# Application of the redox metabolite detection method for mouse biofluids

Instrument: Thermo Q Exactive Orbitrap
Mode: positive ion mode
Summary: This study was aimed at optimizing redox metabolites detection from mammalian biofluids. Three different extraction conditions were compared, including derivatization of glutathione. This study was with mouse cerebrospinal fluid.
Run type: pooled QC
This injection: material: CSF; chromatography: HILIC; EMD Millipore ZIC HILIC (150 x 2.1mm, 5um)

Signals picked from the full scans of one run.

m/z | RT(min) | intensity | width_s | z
211.200 | 17.21 | 2.3e4 | 24 | -
376.937 | 17.21 | 1.7e4 | 33 | -
116.053 | 17.21 | 1.5e4 | 23 | -
143.070 | 17.21 | 1.4e4 | 20 | -
278.902 | 17.21 | 1.3e4 | 20 | -
154.050 | 17.21 | 1.3e4 | 14 | -
352.971 | 17.24 | 2.8e4 | 149 | -
370.981 | 17.24 | 2.1e4 | 145 | -
170.154 | 17.24 | 1.3e4 | 12 | -
130.065 | 17.24 | 1.2e4 | 18 | -
270.279 | 17.24 | 1.1e4 | 11 | -
121.086 | 17.26 | 1.9e4 | 87 | -
218.936 | 17.26 | 1.7e4 | 12 | -
834.236 | 17.26 | 1.3e4 | 9 | -
212.986 | 17.26 | 1.1e4 | 12 | -
116.071 | 17.29 | 1.9e4 | 119 | -
173.081 | 17.29 | 1.8e4 | 35 | -
166.046 | 17.29 | 1.6e4 | 48 | -
156.102 | 17.29 | 1.5e4 | 27 | -
83.060 | 17.29 | 1.5e4 | 17 | -
154.122 | 17.29 | 1.4e4 | 14 | -
205.143 | 17.29 | 1.3e4 | 17 | -
190.050 | 17.31 | 1.9e4 | 51 | -
440.874 | 17.31 | 1.8e4 | 42 | -
377.933 | 17.31 | 1.7e4 | 24 | -
156.149 | 17.31 | 1.7e4 | 18 | -
304.936 | 17.31 | 1.6e4 | 36 | -
145.019 | 17.31 | 1.5e4 | 32 | -
201.148 | 17.31 | 1.4e4 | 17 | -
220.198 | 17.31 | 1.3e4 | 45 | -
214.939 | 17.31 | 1.2e4 | 9 | -
261.120 | 17.34 | 1.9e4 | 27 | -
437.898 | 17.34 | 1.8e4 | 12 | -
179.143 | 17.34 | 1.6e4 | 27 | -
238.180 | 17.34 | 1.2e4 | 21 | -
390.877 | 17.36 | 2.4e4 | 98 | -
167.143 | 17.36 | 2.0e4 | 211 | -
124.076 | 17.36 | 1.8e4 | 71 | -
340.881 | 17.36 | 1.4e4 | 18 | -
164.920 | 17.36 | 1.2e4 | 12 | -
221.138 | 17.39 | 1.9e4 | 69 | -
298.922 | 17.39 | 1.9e4 | 94 | -
131.107 | 17.39 | 1.4e4 | 17 | -
276.940 | 17.39 | 1.4e4 | 24 | -
219.971 | 17.41 | 2.4e4 | 112 | -
165.091 | 17.41 | 1.9e4 | 21 | -
141.127 | 17.41 | 1.5e4 | 60 | -
448.349 | 17.41 | 1.5e4 | 83 | -
196.126 | 17.41 | 1.3e4 | 23 | -
760.217 | 17.44 | 2.3e4 | 42 | -
175.132 | 17.44 | 1.9e4 | 9 | -
221.074 | 17.44 | 1.7e4 | 50 | -
227.164 | 17.44 | 1.7e4 | 15 | -
353.918 | 17.44 | 1.6e4 | 8 | -
112.076 | 17.44 | 1.6e4 | 18 | -
372.857 | 17.44 | 1.6e4 | 17 | -
96.081 | 17.44 | 1.5e4 | 29 | -
114.055 | 17.44 | 1.2e4 | 15 | -
334.960 | 17.46 | 2.4e4 | 136 | -
352.909 | 17.46 | 1.8e4 | 136 | -
299.956 | 17.46 | 1.6e4 | 11 | -
193.159 | 17.46 | 1.6e4 | 45 | -
440.837 | 17.46 | 1.5e4 | 24 | -
153.131 | 17.46 | 1.4e4 | 17 | -
169.159 | 17.46 | 1.3e4 | 17 | -
204.123 | 17.46 | 1.3e4 | 8 | -
261.945 | 17.46 | 1.3e4 | 12 | -
152.107 | 17.46 | 1.3e4 | 17 | -
353.933 | 17.49 | 1.9e4 | 29 | -
244.190 | 17.49 | 1.7e4 | 12 | -
185.092 | 17.49 | 1.6e4 | 23 | -
184.920 | 17.49 | 1.3e4 | 15 | -
213.148 | 17.49 | 1.3e4 | 11 | -
125.038 | 17.51 | 2.0e4 | 17 | -
199.133 | 17.51 | 2.0e4 | 48 | -
107.085 | 17.51 | 1.8e4 | 27 | -
250.891 | 17.51 | 1.7e4 | 23 | -
141.066 | 17.51 | 1.4e4 | 33 | -
373.944 | 17.54 | 2.4e4 | 91 | -
260.997 | 17.54 | 1.9e4 | 115 | -
144.043 | 17.54 | 1.8e4 | 68 | -
223.169 | 17.54 | 1.5e4 | 20 | -
322.294 | 17.54 | 1.5e4 | 14 | -
759.219 | 17.56 | 2.7e4 | 56 | -
144.102 | 17.56 | 2.2e4 | 80 | -
211.096 | 17.56 | 2.0e4 | 63 | -
171.959 | 17.56 | 1.9e4 | 54 | -
211.200 | 17.56 | 1.8e4 | 38 | -
117.102 | 17.56 | 1.8e4 | 26 | -
84.044 | 17.56 | 1.5e4 | 30 | -
275.993 | 17.56 | 1.3e4 | 9 | -
139.086 | 17.59 | 1.3e4 | 15 | -
159.113 | 17.59 | 1.3e4 | 14 | -
178.956 | 17.61 | 1.9e4 | 20 | -
230.175 | 17.61 | 1.7e4 | 41 | -
146.081 | 17.61 | 1.5e4 | 15 | -
211.952 | 17.61 | 1.5e4 | 26 | -
316.187 | 17.61 | 1.3e4 | 12 | -
143.048 | 17.61 | 1.2e4 | 14 | -
155.047 | 17.64 | 1.8e4 | 41 | -
131.162 | 17.64 | 1.4e4 | 6 | -
98.984 | 17.66 | 3.3e4 | 11 | -
312.899 | 17.66 | 2.6e4 | 201 | -
83.085 | 17.66 | 1.7e4 | 20 | -
202.143 | 17.66 | 1.7e4 | 14 | -
137.132 | 17.66 | 1.6e4 | 26 | -
172.141 | 17.66 | 1.6e4 | 45 | -
544.456 | 17.66 | 1.6e4 | 14 | -
251.164 | 17.66 | 1.5e4 | 26 | -
126.066 | 17.66 | 1.3e4 | 14 | -
223.980 | 17.69 | 2.2e4 | 181 | -
298.959 | 17.69 | 1.8e4 | 44 | -
121.040 | 17.69 | 1.4e4 | 29 | -
283.225 | 17.69 | 1.4e4 | 12 | -
130.123 | 17.69 | 9.6e3 | 15 | -
155.070 | 17.71 | 1.8e4 | 17 | -
194.154 | 17.71 | 1.7e4 | 14 | -
338.907 | 17.71 | 1.7e4 | 38 | -
275.942 | 17.71 | 1.7e4 | 45 | -
166.097 | 17.71 | 1.5e4 | 8 | -
100.039 | 17.71 | 1.2e4 | 14 | -
335.906 | 17.74 | 2.3e4 | 164 | -
183.939 | 17.74 | 2.1e4 | 20 | -
494.848 | 17.74 | 1.7e4 | 62 | -
430.886 | 17.74 | 1.3e4 | 17 | -
256.933 | 17.76 | 2.3e4 | 152 | -
326.146 | 17.76 | 1.9e4 | 8 | -
179.091 | 17.76 | 1.4e4 | 20 | -
140.118 | 17.76 | 1.3e4 | 18 | -
360.863 | 17.79 | 2.3e4 | 65 | -
234.967 | 17.79 | 1.9e4 | 48 | -
259.916 | 17.79 | 1.8e4 | 36 | -
203.993 | 17.79 | 1.8e4 | 23 | -
251.191 | 17.79 | 1.2e4 | 17 | -
376.899 | 17.81 | 2.5e4 | 107 | -
698.252 | 17.81 | 1.5e4 | 17 | -
165.127 | 17.81 | 1.5e4 | 47 | -
280.863 | 17.81 | 1.5e4 | 20 | -
329.955 | 17.84 | 1.9e4 | 33 | -
231.159 | 17.84 | 1.4e4 | 26 | -
277.957 | 17.86 | 2.9e4 | 81 | -
453.874 | 17.86 | 2.3e4 | 59 | -
227.127 | 17.86 | 1.9e4 | 26 | -
156.102 | 17.86 | 1.8e4 | 29 | -
179.128 | 17.86 | 1.7e4 | 83 | -
284.221 | 17.86 | 1.7e4 | 26 | -
204.123 | 17.86 | 1.6e4 | 12 | -
209.190 | 17.86 | 1.3e4 | 9 | -
174.947 | 17.86 | 1.2e4 | 17 | -
353.933 | 17.86 | 1.2e4 | 15 | -
359.921 | 17.89 | 2.4e4 | 127 | -
170.154 | 17.89 | 1.8e4 | 14 | -
535.264 | 17.89 | 1.7e4 | 11 | -
278.941 | 17.89 | 1.7e4 | 21 | -
254.994 | 17.89 | 1.5e4 | 36 | -
222.965 | 17.91 | 2.3e4 | 47 | -
213.148 | 17.91 | 1.8e4 | 95 | -
376.937 | 17.91 | 1.8e4 | 9 | -
360.902 | 17.91 | 1.7e4 | 24 | -
173.081 | 17.91 | 1.6e4 | 36 | -
83.060 | 17.91 | 1.3e4 | 20 | -
223.169 | 17.94 | 2.1e4 | 9 | -
471.883 | 17.94 | 1.6e4 | 17 | -
250.891 | 17.94 | 1.5e4 | 15 | -
181.086 | 17.94 | 1.5e4 | 11 | -
166.097 | 17.94 | 1.2e4 | 11 | -
157.086 | 17.96 | 2.8e4 | 86 | -
375.925 | 17.96 | 2.6e4 | 146 | -
197.117 | 17.96 | 1.8e4 | 78 | -
434.831 | 17.96 | 1.8e4 | 20 | -
149.096 | 17.96 | 1.6e4 | 36 | -
250.086 | 17.96 | 1.6e4 | 15 | -
293.174 | 17.96 | 1.5e4 | 9 | -
111.080 | 17.96 | 1.4e4 | 35 | -
215.973 | 17.99 | 3.0e4 | 142 | -
292.907 | 17.99 | 2.0e4 | 53 | -
185.092 | 17.99 | 1.7e4 | 29 | -
297.947 | 17.99 | 1.6e4 | 53 | -
166.086 | 17.99 | 1.5e4 | 17 | -
169.133 | 18.01 | 2.4e4 | 238 | -
137.060 | 18.01 | 1.9e4 | 92 | -
221.153 | 18.01 | 1.6e4 | 11 | -
240.142 | 18.01 | 1.6e4 | 15 | -
214.939 | 18.01 | 1.5e4 | 24 | -
390.866 | 18.01 | 1.3e4 | 9 | -
200.172 | 18.04 | 2.5e4 | 293 | -
250.050 | 18.04 | 2.1e4 | 47 | -
180.044 | 18.04 | 1.8e4 | 59 | -
261.120 | 18.04 | 1.5e4 | 26 | -
279.179 | 18.04 | 1.5e4 | 21 | -
130.065 | 18.04 | 1.4e4 | 17 | -
146.081 | 18.04 | 1.3e4 | 12 | -
337.939 | 18.06 | 2.4e4 | 184 | -
247.226 | 18.06 | 2.3e4 | 17 | -
125.038 | 18.06 | 2.1e4 | 21 | -
112.076 | 18.06 | 1.9e4 | 36 | -
312.891 | 18.06 | 1.9e4 | 11 | -
172.141 | 18.06 | 1.8e4 | 36 | -
166.144 | 18.06 | 1.6e4 | 14 | -
117.102 | 18.06 | 1.5e4 | 15 | -
155.070 | 18.06 | 1.4e4 | 17 | -
236.172 | 18.06 | 1.4e4 | 9 | -
173.165 | 18.06 | 1.4e4 | 14 | -
125.060 | 18.09 | 2.0e4 | 50 | -
353.918 | 18.09 | 1.8e4 | 26 | -
166.046 | 18.09 | 1.7e4 | 36 | -
415.916 | 18.09 | 1.7e4 | 20 | -
188.941 | 18.12 | 1.4e4 | 21 | -
143.070 | 18.14 | 2.0e4 | 71 | -
199.133 | 18.14 | 1.6e4 | 32 | -
241.216 | 18.14 | 1.5e4 | 18 | -
179.143 | 18.14 | 1.4e4 | 17 | -
261.946 | 18.14 | 1.2e4 | 12 | -
405.299 | 18.17 | 2.1e4 | 142 | -
227.164 | 18.17 | 1.6e4 | 8 | -
275.163 | 18.17 | 1.5e4 | 20 | -
471.882 | 18.17 | 1.5e4 | 14 | -
154.948 | 18.17 | 1.3e4 | 12 | -
96.081 | 18.17 | 1.1e4 | 15 | -
326.146 | 18.19 | 1.7e4 | 47 | -
112.039 | 18.19 | 1.7e4 | 8 | -
152.071 | 18.19 | 1.6e4 | 26 | -
150.091 | 18.19 | 1.5e4 | 14 | -
118.065 | 18.19 | 1.3e4 | 26 | -
259.963 | 18.19 | 1.1e4 | 12 | -
156.003 | 18.22 | 1.3e4 | 18 | -
165.127 | 18.22 | 1.3e4 | 9 | -
557.245 | 18.22 | 1.1e4 | 17 | -
182.024 | 18.24 | 2.4e4 | 235 | -
125.038 | 18.24 | 2.1e4 | 24 | -
440.837 | 18.24 | 1.8e4 | 21 | -
205.143 | 18.24 | 1.5e4 | 8 | -
177.112 | 18.27 | 2.5e4 | 164 | -
371.100 | 18.27 | 2.2e4 | 32 | -
199.997 | 18.27 | 2.1e4 | 38 | -
164.107 | 18.27 | 2.0e4 | 94 | -
124.076 | 18.27 | 1.9e4 | 41 | -
234.134 | 18.27 | 1.9e4 | 78 | -
293.174 | 18.27 | 1.8e4 | 20 | -
141.127 | 18.27 | 1.5e4 | 41 | -
252.159 | 18.27 | 1.4e4 | 17 | -
456.813 | 18.27 | 1.3e4 | 12 | -
236.149 | 18.27 | 1.2e4 | 15 | -
212.164 | 18.29 | 1.7e4 | 39 | -
203.993 | 18.29 | 1.7e4 | 30 | -
174.112 | 18.29 | 1.6e4 | 23 | -
194.154 | 18.29 | 1.6e4 | 20 | -
220.199 | 18.29 | 1.5e4 | 9 | -
214.180 | 18.29 | 1.5e4 | 12 | -
297.947 | 18.29 | 1.4e4 | 18 | -
238.180 | 18.29 | 1.2e4 | 24 | -
143.081 | 18.32 | 1.3e4 | 12 | -
133.101 | 18.34 | 2.3e4 | 237 | -
189.122 | 18.34 | 1.6e4 | 12 | -
155.047 | 18.34 | 1.6e4 | 17 | -
202.917 | 18.34 | 1.2e4 | 17 | -
131.107 | 18.37 | 1.6e4 | 51 | -
175.096 | 18.37 | 1.5e4 | 18 | -
276.940 | 18.37 | 1.5e4 | 9 | -
89.071 | 18.37 | 1.5e4 | 9 | -
180.003 | 18.39 | 2.6e4 | 140 | -
185.184 | 18.39 | 1.4e4 | 11 | -
832.237 | 18.42 | 1.9e4 | 80 | -
174.985 | 18.42 | 1.9e4 | 14 | -
144.102 | 18.42 | 1.5e4 | 17 | -
199.000 | 18.44 | 1.6e4 | 30 | -
275.942 | 18.44 | 1.6e4 | 32 | -
108.081 | 18.44 | 1.4e4 | 23 | -
139.087 | 18.44 | 1.4e4 | 11 | -
141.066 | 18.44 | 1.4e4 | 29 | -
236.172 | 18.47 | 1.6e4 | 17 | -
200.951 | 18.47 | 1.5e4 | 14 | -
111.080 | 18.47 | 1.5e4 | 32 | -
152.107 | 18.47 | 1.4e4 | 18 | -
140.107 | 18.49 | 2.2e4 | 71 | -
298.959 | 18.49 | 1.9e4 | 36 | -
255.231 | 18.49 | 1.2e4 | 15 | -
194.147 | 18.49 | 1.1e4 | 20 | -
144.043 | 18.52 | 2.1e4 | 97 | -
760.217 | 18.52 | 2.1e4 | 57 | -
116.002 | 18.52 | 1.7e4 | 21 | -
407.268 | 18.52 | 1.6e4 | 15 | -
127.087 | 18.52 | 1.6e4 | 24 | -
221.074 | 18.52 | 1.6e4 | 17 | -
488.394 | 18.52 | 1.5e4 | 17 | -
173.017 | 18.52 | 1.5e4 | 33 | -
168.138 | 18.54 | 2.3e4 | 327 | -
446.120 | 18.54 | 1.7e4 | 12 | -
284.221 | 18.54 | 1.7e4 | 11 | -
154.123 | 18.54 | 1.3e4 | 21 | -
187.096 | 18.57 | 2.1e4 | 140 | -
211.952 | 18.57 | 2.0e4 | 27 | -
403.305 | 18.57 | 1.7e4 | 39 | -
121.086 | 18.57 | 1.7e4 | 29 | -
613.180 | 18.57 | 1.5e4 | 14 | -
275.993 | 18.57 | 1.2e4 | 17 | -
240.142 | 18.59 | 1.8e4 | 15 | -
494.849 | 18.59 | 1.6e4 | 27 | -
142.005 | 18.59 | 1.5e4 | 53 | -
158.081 | 18.59 | 1.5e4 | 20 | -
156.102 | 18.59 | 1.4e4 | 14 | -
178.969 | 18.59 | 1.4e4 | 9 | -
140.117 | 18.59 | 1.3e4 | 9 | -
214.090 | 18.62 | 3.1e4 | 139 | -
157.086 | 18.62 | 2.4e4 | 32 | -
222.946 | 18.62 | 2.2e4 | 98 | -
274.959 | 18.62 | 2.1e4 | 12 | -
235.154 | 18.62 | 2.1e4 | 29 | -
229.143 | 18.62 | 2.0e4 | 20 | -
538.839 | 18.62 | 1.6e4 | 27 | -
166.086 | 18.62 | 1.6e4 | 15 | -
175.131 | 18.62 | 1.3e4 | 23 | -
157.028 | 18.62 | 1.3e4 | 14 | -
114.111 | 18.62 | 1.1e4 | 24 | -
225.196 | 18.64 | 2.0e4 | 81 | -
150.091 | 18.64 | 1.7e4 | 47 | -
416.871 | 18.67 | 2.3e4 | 47 | -
247.226 | 18.67 | 2.2e4 | 36 | -
178.956 | 18.67 | 2.2e4 | 95 | -
181.159 | 18.67 | 1.9e4 | 51 | -
297.082 | 18.67 | 1.8e4 | 72 | -
199.997 | 18.67 | 1.8e4 | 11 | -
107.085 | 18.67 | 1.6e4 | 24 | -
360.902 | 18.67 | 1.6e4 | 27 | -
280.911 | 18.67 | 1.6e4 | 14 | -
374.865 | 18.69 | 2.6e4 | 26 | -
165.087 | 18.69 | 2.0e4 | 30 | -
185.184 | 18.72 | 1.9e4 | 27 | -
464.372 | 18.72 | 1.8e4 | 14 | -
155.070 | 18.72 | 1.8e4 | 45 | -
312.891 | 18.72 | 1.5e4 | 21 | -
390.878 | 18.72 | 1.4e4 | 14 | -
118.050 | 18.74 | 2.2e4 | 142 | -
125.037 | 18.74 | 2.0e4 | 17 | -
434.831 | 18.74 | 1.8e4 | 27 | -
237.185 | 18.74 | 1.6e4 | 15 | -
225.184 | 18.74 | 1.4e4 | 18 | -
235.189 | 18.74 | 1.2e4 | 9 | -
211.133 | 18.74 | 1.1e4 | 15 | -
360.863 | 18.77 | 2.7e4 | 72 | -
96.081 | 18.77 | 1.3e4 | 29 | -
465.143 | 18.77 | 1.2e4 | 11 | -
306.263 | 18.77 | 1.2e4 | 18 | -
344.887 | 18.77 | 1.2e4 | 9 | -
258.928 | 18.77 | 1.2e4 | 12 | -
203.183 | 18.79 | 2.7e4 | 151 | -
476.198 | 18.79 | 2.4e4 | 63 | -
167.143 | 18.79 | 2.3e4 | 63 | -
185.092 | 18.79 | 1.9e4 | 50 | -
244.190 | 18.79 | 1.7e4 | 12 | -
371.315 | 18.79 | 1.6e4 | 9 | -
262.165 | 18.79 | 1.6e4 | 27 | -
137.071 | 18.79 | 1.6e4 | 8 | -
205.143 | 18.79 | 1.5e4 | 33 | -
197.117 | 18.79 | 1.5e4 | 12 | -
223.169 | 18.79 | 1.5e4 | 59 | -
83.060 | 18.79 | 1.2e4 | 15 | -
284.294 | 18.79 | 1.2e4 | 9 | -
297.925 | 18.82 | 2.9e4 | 54 | -
116.016 | 18.82 | 2.5e4 | 51 | -
268.103 | 18.82 | 2.5e4 | 38 | -
137.060 | 18.82 | 1.9e4 | 54 | -
221.074 | 18.82 | 1.8e4 | 30 | -
220.199 | 18.82 | 1.6e4 | 35 | -
155.047 | 18.82 | 1.6e4 | 20 | -
302.868 | 18.82 | 1.6e4 | 42 | -
170.154 | 18.82 | 1.6e4 | 15 | -
338.894 | 18.84 | 3.1e4 | 72 | -
322.904 | 18.84 | 2.3e4 | 57 | -
125.038 | 18.84 | 2.3e4 | 14 | -
557.245 | 18.84 | 1.7e4 | 24 | -
91.054 | 18.84 | 1.6e4 | 59 | -
137.025 | 18.87 | 2.2e4 | 361 | -
240.142 | 18.87 | 1.6e4 | 23 | -
107.049 | 18.87 | 1.3e4 | 14 | -
200.128 | 18.87 | 1.2e4 | 27 | -
528.828 | 18.89 | 2.0e4 | 30 | -
136.112 | 18.89 | 1.5e4 | 15 | -
540.796 | 18.89 | 1.4e4 | 11 | -
403.305 | 18.89 | 1.3e4 | 23 | -
153.131 | 18.92 | 1.8e4 | 18 | -
152.071 | 18.92 | 1.7e4 | 35 | -
352.937 | 18.92 | 1.6e4 | 12 | -
298.922 | 18.94 | 2.9e4 | 26 | -
200.201 | 18.94 | 2.2e4 | 39 | -
217.179 | 18.94 | 1.8e4 | 48 | -
166.046 | 18.94 | 1.5e4 | 29 | -
146.081 | 18.94 | 1.2e4 | 14 | -
180.102 | 18.94 | 1.2e4 | 8 | -
440.874 | 18.97 | 2.8e4 | 50 | -
166.107 | 18.97 | 2.1e4 | 62 | -
278.927 | 18.97 | 2.1e4 | 81 | -
198.962 | 18.97 | 2.0e4 | 56 | -
456.813 | 18.97 | 1.6e4 | 36 | -
172.141 | 18.97 | 1.6e4 | 26 | -
138.017 | 18.97 | 1.5e4 | 15 | -
169.159 | 18.97 | 1.3e4 | 17 | -
221.138 | 19.00 | 1.7e4 | 26 | -
374.866 | 19.00 | 1.7e4 | 20 | -
183.149 | 19.00 | 1.5e4 | 32 | -
